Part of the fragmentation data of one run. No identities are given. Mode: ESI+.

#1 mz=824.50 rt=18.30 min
184.072	15.70
560.316	15.53
561.322	5.45
566.529	4.52
800.557	6.70
802.526	4.58
804.558	4.96
806.563	8.09
807.560	7.31
808.591	21.59
809.587	8.47
810.605	27.47
811.530	7.86
811.620	15.82
814.521	4.81
816.584	6.43
817.473	100.00
818.480	55.86
819.480	17.29
820.533	26.76
821.547	15.55
822.530	23.44

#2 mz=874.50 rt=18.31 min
518.301	12.49
519.183	7.81
544.338	13.87
549.309	10.23
560.307	33.42
561.320	16.33
674.401	8.07
796.539	7.95
851.308	7.76
853.500	8.68
854.546	15.53
855.517	27.05
857.493	7.28
858.035	8.19
859.451	7.29
861.491	100.00
862.507	50.68
863.486	19.31
864.528	10.14
865.509	12.43
867.149	8.75
867.497	8.75

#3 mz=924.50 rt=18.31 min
518.305	32.52
520.315	22.27
522.362	17.77
544.340	17.64
560.317	54.39
561.324	33.20
563.222	16.55
634.414	19.73
828.275	16.92
830.273	19.20
905.523	100.00
906.268	39.53
906.516	47.29
907.529	50.59
908.497	22.71
908.625	19.37
914.280	22.85
917.530	22.00
918.303	45.61
920.557	17.88
921.526	16.16
922.002	39.70

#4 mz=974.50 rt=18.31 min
502.339	26.44
518.284	25.32
519.302	33.76
544.342	38.04
549.303	24.12
560.309	100.00
561.297	31.47
563.216	24.43
692.428	29.25
694.399	29.30
766.306	24.62
858.192	43.07
914.217	31.13
950.526	34.28
952.592	36.30
958.148	34.42
960.143	31.88
963.609	43.63
965.358	31.98
968.502	53.03
969.527	27.69
972.646	48.44

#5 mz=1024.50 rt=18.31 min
518.290	20.51
519.176	19.78
520.316	14.18
522.362	22.20
544.331	25.93
548.303	41.60
560.309	100.00
561.324	29.64
562.313	22.94
1001.682	26.17
1002.460	21.81
1003.561	19.75
1005.408	21.85
1006.543	20.85
1008.541	30.64
1014.748	16.59
1016.690	16.50
1017.651	45.24
1019.676	15.41
1019.881	30.96
1020.570	28.78
1022.480	39.65

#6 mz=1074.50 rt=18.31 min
518.308	34.69
519.329	13.11
520.328	22.81
532.331	15.49
548.323	18.95
560.311	100.00
561.318	68.60
562.332	33.89
563.326	22.62
796.518	25.61
1050.678	24.87
1050.983	27.98
1051.725	18.58
1052.675	28.00
1053.608	18.68
1055.278	21.80
1056.140	18.70
1059.364	18.73
1062.712	18.60
1065.804	15.65
1066.515	12.52
1069.611	40.55

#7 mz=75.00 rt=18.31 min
53.003	11.93
53.040	6.96
55.056	6.38
56.053	6.51
59.050	100.00
60.051	8.57
60.082	4.57
61.030	12.78
69.046	18.43
70.063	7.62

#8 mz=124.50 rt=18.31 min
58.065	65.04
59.050	43.65
59.071	15.83
61.030	8.50
61.066	8.73
65.039	25.42
72.082	18.84
73.065	8.04
77.039	8.21
78.034	8.58
79.055	6.66
84.084	7.23
93.037	9.01
108.083	9.33
109.013	9.75
114.093	11.99
115.054	10.46
118.088	100.00
119.088	20.34
120.070	7.39
121.029	25.51
122.092	9.09

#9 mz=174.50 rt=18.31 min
57.071	12.52
73.066	12.07
91.054	16.85
95.085	12.36
102.094	18.19
130.069	16.05
132.081	15.81
133.063	12.22
135.044	33.20
135.105	16.82
147.118	13.34
149.023	57.86
152.141	18.71
156.080	13.24
157.091	20.02
158.155	100.00
159.160	12.48
162.116	25.17
163.040	16.22
165.066	19.04
170.096	14.72
171.150	17.02

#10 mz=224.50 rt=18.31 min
57.069	40.77
77.037	19.46
79.052	20.07
91.053	24.57
93.068	19.01
117.070	17.72
119.086	20.15
147.114	20.00
149.022	100.00
151.107	18.16
159.061	43.97
165.054	21.02
171.094	20.89
179.105	46.14
204.131	32.74
205.159	74.56
206.159	20.56
207.168	18.93
214.088	19.81
217.106	36.82
220.182	27.37
222.113	21.42

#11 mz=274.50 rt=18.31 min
149.024	100.00
150.026	9.78
191.087	17.82
205.088	7.86
253.219	4.57
256.301	9.33
270.318	9.89

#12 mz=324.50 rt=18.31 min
112.896	26.34
119.087	15.88
133.100	15.08
147.080	93.95
151.102	14.00
163.076	39.75
197.929	13.61
212.243	17.42
221.122	20.80
255.228	16.83
277.203	14.16
291.246	26.25
301.143	31.18
304.298	100.00
305.306	25.90
306.302	13.94
307.247	20.51
309.198	41.16
311.161	23.50
312.322	14.06
316.286	31.86
317.116	24.32

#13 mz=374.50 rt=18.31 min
112.895	24.40
129.056	21.83
133.092	27.32
147.080	34.11
149.026	73.00
163.075	100.00
219.104	25.12
296.291	24.07
317.250	24.30
321.241	27.86
335.284	21.04
351.203	28.98
354.239	29.15
354.337	38.99
355.082	23.66
357.289	20.97
363.312	28.91
365.138	28.27
365.287	34.59
366.297	34.72
371.112	47.80
371.235	29.25

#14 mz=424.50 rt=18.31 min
89.059	51.26
112.894	41.64
133.087	90.03
177.115	39.73
221.147	61.30
319.289	40.61
355.267	46.42
373.271	40.17
375.273	65.19
391.293	63.75
401.301	66.31
403.312	53.24
404.248	48.53
407.336	97.47
408.348	41.23
409.286	58.40
410.305	67.30
411.308	100.00
412.340	77.95
413.297	53.00
417.256	55.15
421.229	41.81

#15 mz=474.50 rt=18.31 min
89.059	15.69
104.106	55.62
124.998	18.05
133.085	22.99
181.024	17.29
184.072	73.24
240.098	20.32
341.015	23.50
363.308	68.36
364.318	16.69
380.336	17.85
401.264	34.62
429.086	16.64
429.334	18.05
437.332	20.78
445.118	33.79
447.344	24.30
461.285	67.82
462.294	28.22
465.339	26.49
467.357	100.00
468.361	38.62

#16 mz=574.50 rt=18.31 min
104.108	11.08
184.074	9.51
227.202	10.37
445.299	5.15
501.243	22.34
502.238	5.32
539.383	5.57
550.344	7.21
551.333	8.79
555.413	7.71
556.408	8.59
559.469	5.25
560.315	100.00
561.316	39.40
562.319	16.86
563.208	24.63
563.325	11.71
564.213	7.31
564.438	7.87
565.203	6.58
572.377	44.56
572.433	16.21

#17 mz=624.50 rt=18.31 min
227.201	48.05
355.067	39.67
356.069	22.55
357.070	16.59
548.315	17.30
560.307	29.76
600.432	24.32
605.363	19.78
607.230	21.23
607.357	17.03
610.183	93.51
610.333	40.60
611.185	49.56
612.178	30.47
613.189	29.59
615.443	25.63
616.177	32.93
616.467	68.99
617.456	37.26
619.468	16.26
621.358	100.00
622.361	20.80

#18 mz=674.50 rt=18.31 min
184.072	32.84
227.199	20.07
341.015	10.58
429.087	18.64
431.087	10.46
518.299	8.69
560.311	23.21
616.169	17.96
651.401	11.80
653.274	8.69
653.398	8.37
655.340	10.41
657.352	11.86
659.396	8.03
660.489	23.14
662.414	15.75
665.381	100.00
666.389	31.69
667.379	17.94
671.271	9.81
671.462	32.13
672.449	17.33

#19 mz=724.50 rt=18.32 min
184.072	55.62
227.202	10.68
560.311	20.69
562.307	11.14
701.554	17.99
702.568	11.57
704.553	11.67
708.465	13.24
709.195	15.81
709.411	100.00
710.416	21.67
711.412	25.76
712.431	10.50
714.495	8.91
715.281	10.58
715.478	17.33
716.453	9.75
716.540	8.90
717.394	8.92
717.543	13.72
718.451	8.51
718.548	12.54

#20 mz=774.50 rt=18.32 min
184.074	49.85
185.075	4.98
735.480	6.59
737.466	5.51
752.515	44.82
753.433	5.49
753.519	21.90
754.451	5.75
754.523	5.39
758.210	4.13
758.568	100.00
759.572	48.34
760.579	29.10
761.573	13.77
762.556	5.19

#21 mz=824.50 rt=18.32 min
184.074	14.03
548.312	4.87
560.315	10.93
800.555	5.52
804.416	4.95
804.543	7.74
805.534	9.77
806.567	6.09
807.569	6.28
808.582	19.96
809.594	12.36
810.602	23.95
811.513	7.03
811.603	13.51
813.639	6.12
817.471	100.00
818.472	46.97
819.471	22.35
820.509	35.74
821.535	8.93
821.601	5.87
822.546	31.35

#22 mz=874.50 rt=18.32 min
548.315	11.11
560.316	26.46
561.316	8.56
714.372	5.92
736.346	6.76
770.546	5.81
796.524	8.25
850.535	11.01
850.605	6.11
854.390	6.12
855.466	8.54
857.696	9.73
860.610	6.14
860.775	7.31
861.497	100.00
862.503	39.45
863.506	27.10
866.540	8.97
867.548	11.46
868.491	8.16
869.407	8.98
874.506	12.76

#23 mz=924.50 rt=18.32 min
518.322	17.77
544.325	17.10
548.308	16.63
560.308	45.92
690.382	13.50
768.328	20.32
796.510	16.63
882.216	18.79
901.545	13.15
903.451	19.79
905.519	100.00
906.296	16.11
906.528	47.29
907.272	21.30
907.490	22.16
908.278	18.44
908.477	13.23
911.546	40.58
915.446	13.24
916.014	26.56
922.029	14.88
924.510	15.70

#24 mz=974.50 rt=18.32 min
518.299	20.43
544.337	22.39
545.330	17.31
548.304	21.63
560.308	100.00
561.318	18.30
696.375	17.08
900.186	19.41
906.194	14.84
922.147	16.88
951.437	17.15
953.493	20.90
955.543	15.15
957.420	24.83
957.571	17.07
958.520	19.93
960.159	17.18
964.150	22.97
964.463	30.54
967.504	20.96
970.599	19.09
972.611	19.10

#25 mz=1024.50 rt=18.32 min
518.290	29.88
522.360	36.52
544.340	23.02
548.311	37.38
549.317	36.28
560.312	100.00
561.325	36.67
562.312	21.24
563.218	39.06
796.531	21.18
976.168	23.30
1001.398	38.35
1001.607	22.24
1001.690	20.65
1004.356	62.06
1006.576	26.61
1008.653	23.68
1009.732	23.69
1011.413	29.64
1016.517	17.83
1018.605	26.78
1022.645	22.53

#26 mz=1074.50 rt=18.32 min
518.300	36.67
544.345	37.87
548.307	72.17
560.320	100.00
561.323	34.64
562.332	30.57
563.211	30.59
992.135	45.68
1050.575	34.13
1050.682	31.35
1051.693	47.02
1053.617	36.62
1057.531	47.17
1058.468	47.17
1061.285	31.74
1061.686	36.74
1063.514	42.04
1064.804	31.54
1066.541	42.09
1066.656	31.84
1069.561	42.16
1072.583	58.15

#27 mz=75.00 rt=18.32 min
50.016	4.75
51.024	5.48
53.003	16.76
53.039	5.60
58.030	4.50
59.050	100.00
60.053	10.05
60.080	6.32
61.028	12.76
69.045	34.47
70.063	9.99
73.069	4.12

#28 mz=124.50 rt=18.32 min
58.065	52.59
59.050	42.55
59.072	12.94
60.048	7.87
61.028	7.64
65.040	13.56
72.080	11.96
73.065	25.10
91.054	10.81
93.035	12.07
93.061	9.01
100.077	11.76
107.070	10.92
109.014	6.95
109.077	9.70
114.087	8.82
116.062	6.67
118.086	100.00
119.088	10.30
120.085	10.22
121.028	11.13
121.085	13.77

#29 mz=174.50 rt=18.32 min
79.053	9.19
89.060	10.05
93.068	10.28
102.091	16.81
105.069	10.63
107.048	10.41
133.062	17.91
135.041	19.49
135.097	12.68
137.053	9.57
149.022	39.09
152.064	8.97
153.074	9.00
156.136	17.11
158.096	9.69
158.153	100.00
159.153	12.71
160.088	8.80
162.114	22.47
163.042	12.06
163.117	9.71
171.101	10.74

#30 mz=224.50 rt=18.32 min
55.054	17.61
57.069	37.67
77.039	29.47
91.054	28.76
93.069	25.61
95.086	18.75
129.070	23.03
149.024	100.00
151.103	16.86
159.067	27.76
165.056	25.63
177.055	25.61
179.104	27.64
189.112	16.91
193.126	25.29
204.145	18.59
205.159	75.93
214.092	24.60
217.107	28.83
219.178	41.11
220.183	36.65
222.114	27.61

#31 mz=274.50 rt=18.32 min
57.071	6.46
121.030	5.93
149.025	100.00
150.027	14.23
158.192	4.12
186.222	4.20
191.087	16.65
192.093	4.45
205.087	5.85
256.302	9.73
270.318	4.56

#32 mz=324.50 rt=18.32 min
89.061	20.19
91.054	22.50
112.896	15.75
147.079	100.00
153.073	15.08
163.074	37.26
191.181	18.57
199.165	17.69
212.235	15.44
221.116	16.75
263.239	21.83
281.249	26.39
291.251	40.06
300.351	22.16
303.243	33.89
304.298	95.41
305.243	15.09
305.312	15.19
309.204	40.70
310.219	15.82
313.234	19.32
316.285	26.27

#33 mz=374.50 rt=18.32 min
89.059	20.48
133.092	21.57
147.074	20.08
149.023	63.82
163.074	100.00
319.234	20.92
321.242	28.76
333.283	19.01
341.098	23.19
355.073	26.61
355.260	18.14
356.249	19.63
357.288	39.92
359.240	19.79
361.296	20.29
363.309	23.45
364.256	22.86
365.140	30.64
365.280	27.56
366.307	18.41
371.101	18.52
371.279	18.01

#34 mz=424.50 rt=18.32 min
89.060	45.44
112.896	37.69
133.088	100.00
177.117	42.06
185.123	39.33
221.156	42.98
283.180	44.84
357.278	36.73
375.295	64.72
393.300	49.28
405.262	39.91
407.340	97.49
408.341	41.87
409.295	44.79
410.306	83.20
411.316	84.17
412.346	57.82
413.267	35.74
415.250	37.69
417.265	95.95
418.264	43.36
419.319	35.11

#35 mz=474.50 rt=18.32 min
89.058	19.49
104.105	46.56
124.998	18.75
133.084	36.74
177.113	17.00
181.026	18.12
184.072	70.65
240.102	16.41
341.016	28.08
363.309	54.98
364.313	16.52
380.340	21.23
401.265	47.83
429.088	17.82
445.125	22.53
447.348	19.85
451.348	15.95
461.290	90.58
462.291	29.88
463.276	21.00
467.359	100.00
468.367	44.78

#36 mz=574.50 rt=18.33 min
104.107	11.04
184.075	13.73
227.201	13.62
445.296	5.00
489.322	7.68
501.241	21.70
502.239	5.12
539.380	5.86
551.343	7.33
554.360	7.32
555.414	7.91
556.408	8.72
559.470	5.84
560.312	100.00
561.314	34.67
562.315	15.36
563.209	33.18
563.318	11.71
564.214	8.69
564.431	5.15
565.210	5.91
572.373	61.62

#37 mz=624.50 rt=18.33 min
227.198	48.63
355.069	82.03
356.069	22.42
357.071	23.07
560.307	31.42
583.403	19.56
600.433	29.05
605.356	35.11
606.393	20.13
607.234	31.71
610.180	100.00
610.322	57.86
611.182	63.48
611.327	31.57
612.183	43.38
615.429	36.60
616.177	31.74
616.456	71.48
617.456	31.37
619.456	21.11
621.357	81.54
622.369	24.02

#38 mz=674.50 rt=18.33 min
184.072	20.75
227.202	13.54
355.067	9.50
403.124	10.41
429.085	18.32
430.093	8.90
560.307	9.56
607.240	10.55
616.166	20.35
651.395	9.63
652.400	11.27
654.294	12.23
657.309	9.08
657.392	10.31
658.340	8.07
660.490	18.51
664.416	19.47
665.385	100.00
666.395	32.64
667.396	31.67
671.456	17.99
672.453	11.75

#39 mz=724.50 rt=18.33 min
184.074	62.79
227.199	17.54
518.291	10.82
560.303	29.57
692.455	10.64
701.565	12.07
702.374	13.04
702.563	10.73
703.563	15.80
707.526	12.59
708.396	9.88
708.490	70.36
709.419	100.00
710.407	41.04
711.427	25.32
712.432	12.66
715.477	17.41
716.494	21.57
717.555	19.23
718.325	10.33
718.540	10.29
720.501	10.83

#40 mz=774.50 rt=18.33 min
184.073	43.97
735.488	6.16
737.456	6.84
752.512	58.20
753.519	38.13
754.445	5.28
754.506	12.20
758.224	4.75
758.568	100.00
759.575	50.24
760.577	30.64
761.580	13.84

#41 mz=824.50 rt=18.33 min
184.074	20.06
355.076	6.46
560.312	15.08
758.594	5.49
800.554	5.26
804.560	7.25
806.223	5.64
806.562	12.40
808.419	5.68
808.590	23.24
809.616	8.92
810.604	22.56
811.520	7.52
811.614	5.48
811.654	5.69
812.603	8.36
817.476	100.00
818.474	51.42
819.486	17.69
820.528	25.07
821.548	11.46
822.541	26.66

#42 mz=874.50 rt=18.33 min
544.337	8.19
548.302	8.73
560.312	27.17
658.441	6.30
783.416	7.86
797.549	8.51
852.575	6.77
853.405	6.15
855.567	6.78
858.248	6.12
859.601	12.24
860.528	6.51
861.002	6.22
861.494	100.00
862.506	44.92
863.516	20.95
864.515	8.90
864.600	6.15
867.493	8.91
867.567	8.92
870.468	9.58
872.464	5.83

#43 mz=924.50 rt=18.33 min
470.575	13.39
518.296	17.64
548.310	16.89
560.318	48.83
561.311	13.32
563.215	15.19
694.379	13.33
748.306	16.03
768.330	14.71
870.256	18.77
901.426	14.33
904.488	30.32
905.528	100.00
906.519	21.75
907.245	19.18
907.530	24.11
909.525	14.40
912.620	14.42
913.503	13.72
914.232	18.58
920.553	14.49
922.019	16.19

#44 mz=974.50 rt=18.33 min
518.305	20.26
519.313	17.29
544.353	38.75
548.314	23.83
560.310	100.00
561.312	34.20
694.383	29.08
696.398	28.91
950.540	15.65
951.485	26.25
958.289	23.47
960.173	26.25
960.572	36.57
960.838	15.80
961.682	15.67
962.521	20.91
963.305	23.54
966.305	18.33
968.359	36.72
969.790	15.75
971.598	43.55
972.658	23.91

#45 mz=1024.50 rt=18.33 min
518.303	27.22
522.360	22.80
544.343	28.74
548.313	23.29
560.310	100.00
561.322	27.76
563.206	15.25
910.214	14.03
943.175	14.27
976.143	14.53
1001.526	29.42
1002.477	16.55
1002.551	27.64
1006.634	14.79
1007.559	19.43
1010.607	32.45
1013.956	18.51
1014.478	14.99
1014.649	16.80
1016.639	18.70
1020.695	16.71
1022.654	16.72

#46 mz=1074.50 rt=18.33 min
518.304	19.65
544.342	17.05
548.317	46.75
560.312	97.66
561.311	34.57
563.206	14.14
567.207	23.78
974.197	16.49
1051.447	17.13
1052.396	19.43
1056.585	25.76
1057.204	25.76
1057.450	17.18
1060.858	38.72
1065.502	17.24
1066.579	47.66
1069.363	19.59
1069.463	26.12
1070.581	23.82
1071.634	41.11
1072.296	38.92
1072.629	100.00

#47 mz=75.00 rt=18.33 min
53.002	13.15
53.040	7.56
55.054	6.01
58.033	4.46
59.049	100.00
60.052	8.90
61.033	9.48
69.044	11.61
70.066	4.14
72.080	4.60

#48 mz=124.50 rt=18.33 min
57.068	4.62
58.064	61.18
59.048	30.76
59.072	20.30
60.044	4.71
61.064	4.18
65.038	17.44
70.065	5.36
72.081	7.30
73.066	11.58
77.037	4.07
79.054	6.04
91.052	12.26
93.055	9.60
104.058	4.72
109.010	5.60
109.065	4.83
114.093	9.90
118.085	100.00
119.086	13.90
121.029	15.72
122.094	6.29

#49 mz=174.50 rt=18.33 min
65.038	8.67
91.054	9.91
93.061	13.78
107.049	9.18
123.080	8.21
130.071	10.42
133.065	13.66
135.043	24.84
135.096	15.52
141.068	9.94
149.021	34.86
151.106	11.46
157.100	10.88
158.152	100.00
159.071	10.70
159.155	12.16
162.113	18.84
163.126	10.36
165.069	16.46
169.079	8.29
170.096	12.54
172.105	9.37

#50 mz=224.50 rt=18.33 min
57.069	33.52
91.055	15.87
93.069	17.18
119.085	17.81
129.070	19.63
131.086	14.18
133.105	15.43
141.000	17.85
149.023	100.00
151.074	15.15
159.066	27.98
165.055	25.95
173.089	16.31
179.106	31.37
193.124	22.61
204.147	18.36
205.159	81.30
207.166	22.01
209.150	20.70
217.105	27.91
219.173	23.66
220.182	19.89

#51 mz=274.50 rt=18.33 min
149.025	100.00
150.028	11.55
158.189	4.29
191.087	16.41
205.087	6.96
253.219	5.17
256.301	8.20
270.319	4.87

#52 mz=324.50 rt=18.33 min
91.055	17.71
112.898	21.06
133.094	17.72
147.081	100.00
151.097	22.52
163.077	48.07
212.237	18.08
221.120	27.25
263.234	15.80
287.214	23.83
291.256	65.14
300.356	23.01
304.301	98.73
305.310	34.13
307.252	17.57
309.207	47.29
313.238	20.41
316.289	18.40
317.118	39.94
319.236	19.41
320.300	18.49
321.245	23.21

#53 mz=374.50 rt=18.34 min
89.059	17.43
105.034	18.35
133.091	26.49
147.078	19.09
149.022	69.38
163.075	100.00
195.123	22.72
239.151	20.14
267.003	19.95
321.241	24.82
335.285	26.37
337.307	19.47
341.093	18.97
354.245	18.43
355.072	20.42
357.274	27.66
363.313	20.65
365.140	39.99
365.291	23.85
366.301	28.56
371.111	25.07
371.229	21.97

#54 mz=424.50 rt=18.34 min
89.059	28.32
133.084	48.79
177.110	36.91
221.151	37.92
229.214	26.66
261.186	22.75
283.174	32.40
357.281	37.42
375.287	34.60
391.287	31.06
393.291	32.28
404.254	25.59
407.281	47.15
407.335	82.21
408.323	38.89
409.173	23.51
410.303	30.18
411.308	72.89
414.291	26.39
417.259	100.00
418.265	26.53
421.232	28.36

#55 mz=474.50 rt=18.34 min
89.061	16.61
104.108	36.65
133.087	24.43
184.075	54.49
240.099	13.78
341.018	25.34
363.312	51.46
364.315	12.67
401.267	35.03
429.091	14.34
429.338	18.53
445.117	27.66
447.349	16.88
451.363	13.22
458.331	12.60
461.290	100.00
462.296	31.47
463.283	17.85
464.297	14.39
467.361	86.77
468.368	44.87
469.387	15.71

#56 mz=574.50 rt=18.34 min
104.106	11.59
184.073	12.99
227.201	14.81
489.314	13.65
501.235	21.36
502.235	6.70
539.375	6.85
550.337	7.60
551.340	8.34
554.360	6.55
555.398	7.68
556.406	8.08
559.464	10.30
560.310	100.00
561.316	44.56
562.312	21.69
563.202	35.06
563.323	11.08
564.205	12.15
564.432	7.62
565.205	7.43
572.372	72.46

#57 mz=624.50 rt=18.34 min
227.201	47.78
355.071	55.76
356.078	21.52
441.107	19.41
560.315	30.57
583.405	19.10
600.438	34.47
607.233	48.58
608.383	18.86
610.187	95.21
610.321	73.24
611.184	60.84
611.327	33.76
612.187	40.48
613.198	18.53
615.440	38.23
616.178	33.30
616.462	60.30
617.455	40.87
620.485	18.74
621.361	100.00
622.364	41.48

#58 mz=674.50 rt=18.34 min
184.074	23.55
227.201	23.39
341.023	17.82
355.072	8.00
429.088	19.63
548.311	8.64
560.305	16.25
593.237	9.30
616.176	13.53
617.192	12.46
651.414	8.32
652.410	10.27
654.414	7.78
655.295	9.77
657.345	7.82
659.443	8.92
660.487	12.87
665.393	100.00
666.390	41.77
667.387	13.22
671.461	17.50
672.471	15.26

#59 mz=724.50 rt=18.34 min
184.074	59.96
227.200	11.56
549.306	10.08
560.313	15.10
691.462	16.75
701.551	15.61
702.560	13.53
704.518	12.21
706.357	15.22
708.492	100.00
709.416	92.63
709.490	50.29
710.417	39.55
711.414	17.82
711.533	10.17
712.421	10.16
714.472	11.43
715.485	26.46
716.486	11.90
717.361	12.76
717.569	12.37
722.428	10.27

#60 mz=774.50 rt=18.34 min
184.075	52.05
185.077	4.41
735.487	10.21
752.518	72.51
753.435	4.39
753.519	31.40
754.524	9.25
758.572	100.00
759.574	53.52
760.583	29.71
761.585	12.89

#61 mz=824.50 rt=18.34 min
184.073	15.91
560.312	5.99
763.468	5.54
803.413	6.34
804.549	12.45
805.389	6.13
806.562	11.41
807.570	9.74
808.569	18.95
809.578	7.40
809.621	6.59
810.594	31.23
811.517	5.30
811.605	13.15
812.684	5.54
816.546	9.77
817.465	100.00
818.470	50.78
819.470	27.12
820.534	40.94
821.540	13.46
822.539	31.37

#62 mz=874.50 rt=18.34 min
518.286	10.28
548.310	6.46
560.313	25.63
561.326	9.10
562.315	7.14
587.231	5.64
612.316	6.77
796.516	7.69
850.650	7.15
854.466	9.64
856.546	8.42
858.522	6.05
861.493	100.00
862.491	41.41
862.602	6.01
863.500	20.57
866.581	6.41
867.529	8.50
868.475	7.23
870.458	8.04
871.589	9.73
872.457	10.46

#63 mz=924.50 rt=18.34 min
544.347	26.95
548.314	38.92
560.304	100.00
561.333	23.85
563.215	22.66
662.438	23.10
692.379	25.02
768.316	24.88
810.273	22.71
824.286	25.98
904.395	22.67
905.511	95.17
906.521	64.89
907.281	27.03
907.529	43.92
908.307	31.81
908.588	42.09
910.359	22.75
910.485	24.22
911.509	69.68
913.520	41.02
921.998	28.88

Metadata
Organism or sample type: Homo sapiens
MS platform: TripleTOF 5600+
Study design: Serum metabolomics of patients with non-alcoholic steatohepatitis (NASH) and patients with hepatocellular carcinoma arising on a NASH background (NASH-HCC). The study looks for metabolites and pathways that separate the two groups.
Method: SWATH positive mode
Clinical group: NASH without carcinoma
Material: serum
Data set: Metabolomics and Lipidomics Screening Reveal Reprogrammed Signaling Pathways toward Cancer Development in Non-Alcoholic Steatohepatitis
